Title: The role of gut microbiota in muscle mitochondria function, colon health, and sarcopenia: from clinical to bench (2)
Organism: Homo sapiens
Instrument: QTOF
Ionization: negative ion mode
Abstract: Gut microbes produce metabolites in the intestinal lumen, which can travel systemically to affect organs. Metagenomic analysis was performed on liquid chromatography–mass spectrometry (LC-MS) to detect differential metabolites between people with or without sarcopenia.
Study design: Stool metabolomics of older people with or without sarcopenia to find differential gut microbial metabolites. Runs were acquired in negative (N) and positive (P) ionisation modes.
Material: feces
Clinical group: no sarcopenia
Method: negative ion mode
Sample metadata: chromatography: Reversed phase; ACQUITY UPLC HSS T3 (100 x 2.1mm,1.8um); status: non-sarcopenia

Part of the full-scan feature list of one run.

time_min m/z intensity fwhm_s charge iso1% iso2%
0.85 324.129 1.5e3 2 - - -
0.85 185.022 1.4e3 3 - - -
0.85 80.965 1.4e3 4 - - -
0.85 232.902 1.4e3 7 - - -
0.85 263.076 1.3e3 3 - - -
0.86 292.103 4.7e3 3 1 14 -
0.86 89.025 3.5e3 3 - - -
0.86 111.020 2.5e3 5 - - -
0.86 147.030 1.8e3 3 - - -
0.86 257.068 1.5e3 3 - - -
0.86 197.066 1.4e3 3 - - -
0.86 142.051 1.3e3 3 - - -
0.86 100.077 1.3e3 2 - - -
0.86 189.041 1.3e3 4 - - -
0.86 170.045 1.3e3 2 - - -
0.86 390.080 1.3e3 2 - - -
0.86 188.057 4.8e4 2 1 5 -
0.86 144.066 3.5e3 2 - - -
0.86 186.040 3.1e3 2 - - -
0.86 200.056 1.6e3 6 - - -
0.86 199.064 1.4e3 2 - - -
0.88 135.031 1.5e3 5 - - -
0.89 217.003 3.4e3 3 - - -
0.89 61.989 2.2e3 6 - - -
0.90 151.026 7.6e3 5 1 5 -
0.91 184.062 1.6e3 3 - - -
0.92 146.966 1.6e3 6 - - -
0.92 216.927 1.4e3 16 - - -
1.01 249.978 1.4e3 12 - - -
1.01 175.025 9.3e3 6 1 7 -
1.08 93.046 1.4e3 2 - - -
1.10 197.808 5.0e3 2 - - -
1.10 195.811 4.3e3 2 - - -
1.10 160.842 3.8e3 2 - - -
1.10 162.839 3.2e3 2 - - -
1.10 199.805 2.3e3 2 - - -
1.10 187.108 1.4e3 4 - - -
1.11 217.119 1.7e3 2 - - -
1.12 96.962 9.7e4 4 - - -
1.12 135.031 1.4e4 2 - - -
1.12 79.958 4.7e3 3 - - -
1.12 111.021 4.2e3 2 - - -
1.12 122.025 3.1e3 2 - - -
1.12 78.035 2.9e3 2 - - -
1.12 128.036 2.8e3 3 - - -
1.12 98.957 2.6e3 4 - - -
1.12 61.989 2.4e3 4 - - -
1.12 197.068 2.0e3 3 - - -
1.12 228.099 2.0e3 2 - - -
1.12 495.181 1.6e3 2 - - -
1.12 148.043 1.5e3 3 - - -
1.12 289.140 1.4e3 2 - - -
1.13 188.056 3.8e4 2 1 5 -
1.13 180.067 5.2e3 3 1 10 -
1.13 144.066 3.5e3 2 - - -
1.13 89.025 2.1e3 3 - - -
1.13 245.114 1.7e3 6 - - -
1.14 151.026 6.5e4 3 1 3 -
1.14 108.020 3.2e3 3 - - -
1.14 292.103 2.6e3 3 - - -
1.15 243.062 1.7e3 4 - - -
1.15 306.057 1.3e3 3 - - -
1.17 168.047 2.6e3 3 - - -
1.17 119.026 2.0e3 3 - - -
1.20 130.088 2.2e4 3 1 6 -
1.20 175.025 1.3e4 3 - - -
1.20 157.014 5.0e3 3 1 8 -
1.20 87.045 1.5e3 4 - - -
1.24 121.045 5.4e4 4 1 4 1
1.24 77.055 8.8e3 4 1 7 -
1.24 102.028 3.5e3 4 - - -
1.25 245.909 3.5e3 4 - - -
1.25 283.883 2.9e3 4 - - -
1.25 247.906 2.5e3 4 - - -
1.26 281.886 3.2e3 4 - - -
1.26 117.020 2.2e3 5 - - -
1.29 135.031 1.3e3 4 - - -
1.30 267.073 1.4e4 4 1 10 3
1.30 202.072 1.7e3 3 - - -
1.31 283.068 2.0e3 3 1 14 -
1.33 231.087 5.1e3 5 1 13 -
1.43 125.036 1.5e3 4 - - -
1.44 251.078 3.2e3 5 1 12 -
1.45 202.072 2.6e3 7 1 10 -
1.48 164.836 1.4e3 170 - - -
1.50 160.842 5.8e3 170 - - -
1.55 159.066 2.6e3 6 - - -
1.55 215.886 1.6e3 5 - - -
1.65 249.978 1.5e3 101 - - -
1.68 162.839 4.9e3 170 - - -
1.70 189.957 1.3e3 84 - - -
1.72 131.035 1.5e4 4 1 6 -
1.72 87.046 8.7e3 4 1 4 -
1.72 293.873 2.0e3 4 - - -
1.72 257.897 1.3e3 4 - - -
1.73 291.876 2.1e3 5 - - -
1.73 255.899 2.0e3 5 - - -
1.81 164.072 3.0e4 3 1 8 -
1.81 147.046 1.8e3 4 - - -
1.83 411.129 7.3e3 4 1 16 -
